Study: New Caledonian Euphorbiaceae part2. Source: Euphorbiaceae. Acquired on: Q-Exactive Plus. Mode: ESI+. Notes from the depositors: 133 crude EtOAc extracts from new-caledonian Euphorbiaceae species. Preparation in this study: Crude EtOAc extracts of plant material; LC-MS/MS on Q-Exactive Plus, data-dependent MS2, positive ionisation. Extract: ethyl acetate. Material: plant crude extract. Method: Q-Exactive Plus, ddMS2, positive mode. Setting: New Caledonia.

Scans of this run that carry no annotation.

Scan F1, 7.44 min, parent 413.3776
# VERY STRONG
159.1168; 95.0859; 81.0704; 109.1013; 69.0705
# STRONG
133.1012; 161.1326; 135.1168; 107.0859; 57.0706; 173.1324; 105.0701; 147.1169; 71.0861

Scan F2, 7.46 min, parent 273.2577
# VERY STRONG
95.0859; 109.1015; 149.1325; 81.0704; 121.1014; 107.0859; 123.1170; 135.1169; 163.1482; 69.0705
# STRONG
273.2576; 161.1325; 189.1637; 217.1951

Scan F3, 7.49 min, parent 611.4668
# VERY STRONG
95.0859; 81.0704; 93.0703; 67.0549; 119.0857; 107.0860; 121.1014; 133.1012
# STRONG
147.1169; 145.1012; 105.0703; 109.1015; 131.0857; 79.0547

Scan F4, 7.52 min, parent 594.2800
# VERY STRONG
533.2549; 534.2578
# STRONG
594.2789; 461.2313
# MEDIUM
460.2245; 505.2209; 462.2357; 535.2613; 492.2537; 447.2144
# WEAK
564.2343; 506.2218; 459.2139; 493.2571

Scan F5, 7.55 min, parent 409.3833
# VERY STRONG
95.0860; 109.1015
# STRONG
81.0704; 121.1014; 137.1324; 123.1169; 107.0859; 149.1325; 163.1480; 135.1170; 69.0705; 189.1638; 161.1324; 93.0704

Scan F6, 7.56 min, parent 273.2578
# VERY STRONG
109.1015; 149.1325; 95.0859; 81.0704; 121.1014; 123.1170; 107.0859; 273.2580; 163.1481; 135.1169; 69.0705
# STRONG
161.1326; 217.1950; 189.1638

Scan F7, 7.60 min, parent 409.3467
# VERY STRONG
95.0860; 81.0704; 109.1014; 121.1014; 149.1325; 107.0859; 119.0857; 93.0704
# STRONG
123.1170; 135.1167; 161.1323; 159.1168; 147.1166; 105.0702

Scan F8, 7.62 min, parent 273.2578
# VERY STRONG
81.0704; 95.0859; 109.1015; 121.1014; 107.0858; 149.1325; 161.1326
# STRONG
163.1481; 217.1948; 123.1169; 273.2579; 69.0705; 135.1169; 147.1167

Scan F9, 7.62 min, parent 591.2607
# VERY STRONG
531.2391; 591.2601
# STRONG
532.2422
# MEDIUM
487.2522; 503.2518; 472.2274
# WEAK
485.2365; 475.2472; 473.2313; 562.2219; 459.2165; 89.0593; 563.2637; 518.2303

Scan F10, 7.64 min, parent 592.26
# VERY STRONG
531.2391; 532.2424; 592.2633
# STRONG
533.2510
# MEDIUM
64.0408; 487.2511; 473.2335; 472.2258; 488.2537; 475.2513; 474.2390
# WEAK
503.2579; 490.2329; 460.2244

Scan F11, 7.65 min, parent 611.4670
# VERY STRONG
81.0704; 95.0858; 67.0548; 93.0702; 107.0857; 133.1010; 145.1014; 121.1016; 159.1167; 69.0704
# STRONG
119.0857; 83.0861; 131.0855; 89.0602

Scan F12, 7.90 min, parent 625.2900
# VERY STRONG
546.2593
# STRONG
547.2621; 574.2540
# MEDIUM
575.2565; 545.2562; 486.2403; 536.2753; 504.2506; 460.2206; 518.2708; 606.2792; 514.2339
# WEAK
422.2445; 487.2425

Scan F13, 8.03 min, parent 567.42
# VERY STRONG
119.0858; 145.1013; 133.1013; 105.0703; 157.1013; 93.0703; 107.0859; 121.1014
# STRONG
159.1169; 171.1169; 81.0704; 131.0856; 173.1326; 95.0860

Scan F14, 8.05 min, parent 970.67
# VERY STRONG
970.6725
# WEAK
715.3516; 659.3625; 497.3095

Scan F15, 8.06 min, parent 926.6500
# VERY STRONG
926.6466; 925.6432

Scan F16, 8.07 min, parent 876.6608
# VERY STRONG
89.0604
# STRONG
71.0864; 133.0864; 85.1019
# MEDIUM
87.0448; 73.0657; 117.0915; 69.0707; 83.0863
# WEAK
97.1018; 311.2955; 63.9711; 177.1125; 63.9672

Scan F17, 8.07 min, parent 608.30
# VERY STRONG
547.2722; 548.2755
# STRONG
608.2964; 461.2333
# MEDIUM
460.2258; 462.2385; 549.2779; 459.2177; 447.2174
# WEAK
473.2368; 575.2639; 519.2438; 505.2229; 474.2431

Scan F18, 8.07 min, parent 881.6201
# VERY STRONG
881.6188

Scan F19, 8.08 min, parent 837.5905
# VERY STRONG
837.5903

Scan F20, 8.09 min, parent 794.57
# VERY STRONG
793.5659; 794.5693

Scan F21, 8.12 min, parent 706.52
# VERY STRONG
705.5126; 706.5157

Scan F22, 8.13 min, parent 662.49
# VERY STRONG
661.4868; 662.4901

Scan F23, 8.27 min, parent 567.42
# VERY STRONG
119.0858; 145.1012; 133.1013; 107.0859; 95.0496; 157.1012; 121.1014; 159.1169; 105.0702
# STRONG
93.0703; 95.0859; 171.1169; 81.0704; 143.0855

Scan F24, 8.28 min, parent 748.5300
# VERY STRONG
748.5261
# MEDIUM
463.2517
# WEAK
464.2554; 89.0601

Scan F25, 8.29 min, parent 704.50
# VERY STRONG
704.4998
# WEAK
419.2256; 420.2292; 89.0601; 164.0928

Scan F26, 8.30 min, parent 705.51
# VERY STRONG
705.5074
# WEAK
419.2265; 420.2272; 164.0935; 217.1199

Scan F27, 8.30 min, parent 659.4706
# VERY STRONG
659.4705
# WEAK
375.1989; 376.2030; 64.0414; 64.0376

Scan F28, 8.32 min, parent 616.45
# VERY STRONG
616.4476
# WEAK
331.1732; 332.1759

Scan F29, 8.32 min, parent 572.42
# VERY STRONG
572.4214
# WEAK
287.1466

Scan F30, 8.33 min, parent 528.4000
# VERY STRONG
528.3957
# WEAK
243.1202

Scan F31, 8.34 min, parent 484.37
# VERY STRONG
484.3691
# WEAK
199.0947; 64.0415; 64.0453

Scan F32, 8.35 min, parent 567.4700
# VERY STRONG
311.2943
# STRONG
312.2978
# MEDIUM
89.0602; 57.0706
# WEAK
71.0862; 133.0863; 63.9447; 85.1017; 313.3008

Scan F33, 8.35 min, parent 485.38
# VERY STRONG
485.3780
# WEAK
89.0602; 57.0705

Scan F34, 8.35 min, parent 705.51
# VERY STRONG
705.5110
# WEAK
427.1124; 377.0752; 409.1024; 164.0936

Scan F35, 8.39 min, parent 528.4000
# VERY STRONG
528.3959
# WEAK
243.1205; 89.0603

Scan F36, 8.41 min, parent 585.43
# VERY STRONG
145.1016; 119.0860; 121.1016; 133.1015; 105.0704; 93.0704; 159.1171; 107.0860; 81.0705; 157.1015
# STRONG
95.0861; 89.0603; 131.0858; 143.0856

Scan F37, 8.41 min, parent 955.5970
# VERY STRONG
699.3571; 659.3621; 955.5916
# STRONG
537.3040; 793.5449; 497.3088; 405.1371; 700.3618; 347.0953
# MEDIUM
660.3642; 794.5504; 365.1056; 538.3076; 85.0308

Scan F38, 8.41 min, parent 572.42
# VERY STRONG
572.4221
# WEAK
287.1469; 89.0604; 95.0861; 57.0706; 81.0706; 107.0863; 83.0862

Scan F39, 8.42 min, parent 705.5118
# VERY STRONG
705.5118
# WEAK
89.0603; 81.0705; 57.0706

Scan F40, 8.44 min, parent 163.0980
# VERY STRONG
163.0979; 122.0715; 54.0346; 81.0453
# STRONG
136.0869
# MEDIUM
95.0608; 121.0642; 113.9641; 140.0818; 123.0801; 121.0765; 107.0859; 97.0765; 120.0558

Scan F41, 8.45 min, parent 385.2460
# VERY STRONG
273.1204; 160.9952
# STRONG
102.0125; 385.2462
# MEDIUM
118.9735; 274.1234; 71.0862; 57.0707
# WEAK
231.0984; 77.0175

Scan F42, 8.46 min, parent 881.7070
# VERY STRONG
881.6962
# WEAK
597.4363; 95.0859; 85.0764; 81.0705

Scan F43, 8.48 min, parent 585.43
# VERY STRONG
145.1013; 119.0858; 93.0704; 133.1010; 105.0702; 121.1016; 89.0603; 107.0858; 157.1015
# STRONG
81.0704; 171.1173; 95.0859; 109.1015; 159.1169

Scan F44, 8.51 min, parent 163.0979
# VERY STRONG
122.0715; 163.0979; 54.0346; 81.0453
# STRONG
136.0870
# MEDIUM
95.0608; 121.0642; 140.0818; 121.0762; 123.0806; 107.0858; 146.0715; 120.0558; 97.0764

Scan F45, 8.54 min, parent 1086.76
# VERY STRONG
1086.7576; 1085.7549

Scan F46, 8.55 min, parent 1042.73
# VERY STRONG
1042.7295; 1041.7269

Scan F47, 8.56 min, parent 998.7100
# VERY STRONG
998.7053; 997.7018

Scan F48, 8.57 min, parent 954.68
# VERY STRONG
954.6787; 953.6755
# WEAK
953.2734

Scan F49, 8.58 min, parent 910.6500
# VERY STRONG
909.6498; 910.6529

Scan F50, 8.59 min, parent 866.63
# VERY STRONG
866.6260; 865.6225

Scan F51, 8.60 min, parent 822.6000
# VERY STRONG
822.5976
# WEAK
96.7742

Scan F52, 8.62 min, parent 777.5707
# VERY STRONG
777.5704
# WEAK
81.0705; 95.0860; 151.0755

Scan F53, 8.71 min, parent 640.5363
# VERY STRONG
89.0603
# STRONG
57.0707; 71.0863; 133.0863; 85.1018
# MEDIUM
73.0656; 69.0706; 97.1019; 83.0862; 87.0447
# WEAK
283.2637; 55.0551; 99.1172; 177.1131

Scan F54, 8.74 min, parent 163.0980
# VERY STRONG
122.0717; 163.0980; 54.0346; 81.0454; 136.0871
# MEDIUM
95.0609; 121.0642; 123.0803; 140.0822; 113.9641; 121.0763; 97.0766; 82.0532; 146.0712

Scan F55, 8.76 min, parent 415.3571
# VERY STRONG
151.0754
# STRONG
191.1067; 177.0912
# MEDIUM
205.1225; 57.0706; 71.0861; 135.0802; 95.0861; 69.0705; 152.0792; 165.0910; 81.0704; 149.0966
# WEAK
93.0703

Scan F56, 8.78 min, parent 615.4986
# VERY STRONG
89.0601; 95.0859; 81.0703
# STRONG
109.1014; 93.0702; 107.0859; 121.1014; 133.0860; 67.0548; 69.0704; 119.0857; 145.1011; 83.0860; 133.1011

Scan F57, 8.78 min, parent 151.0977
# VERY STRONG
151.0975; 111.0793; 110.0715
# STRONG
124.0870; 109.0765; 68.0501
# MEDIUM
69.0453; 134.0712; 83.0608; 67.0296; 110.0833; 84.0561; 97.0764; 82.0656

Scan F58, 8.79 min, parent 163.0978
# VERY STRONG
122.0715; 163.0978; 54.0346; 81.0452
# STRONG
136.0869
# MEDIUM
95.0608; 121.0639; 113.9641; 123.0789; 121.0762; 140.0818; 97.0765; 63.8914; 146.0711

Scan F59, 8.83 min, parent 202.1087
# VERY STRONG
161.0822
# STRONG
202.1088; 120.0559
# MEDIUM
162.0889; 179.0926; 93.0452; 145.1011; 134.0711; 79.0295; 121.0640; 175.0974
# WEAK
159.1173; 119.0608; 68.0500

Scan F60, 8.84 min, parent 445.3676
# VERY STRONG
177.0912
# STRONG
57.0707; 69.0706; 83.0860; 139.0755; 71.0862; 165.0547; 137.0598; 179.0707; 97.1017
# MEDIUM
151.0754; 403.3568; 81.0705; 95.0861
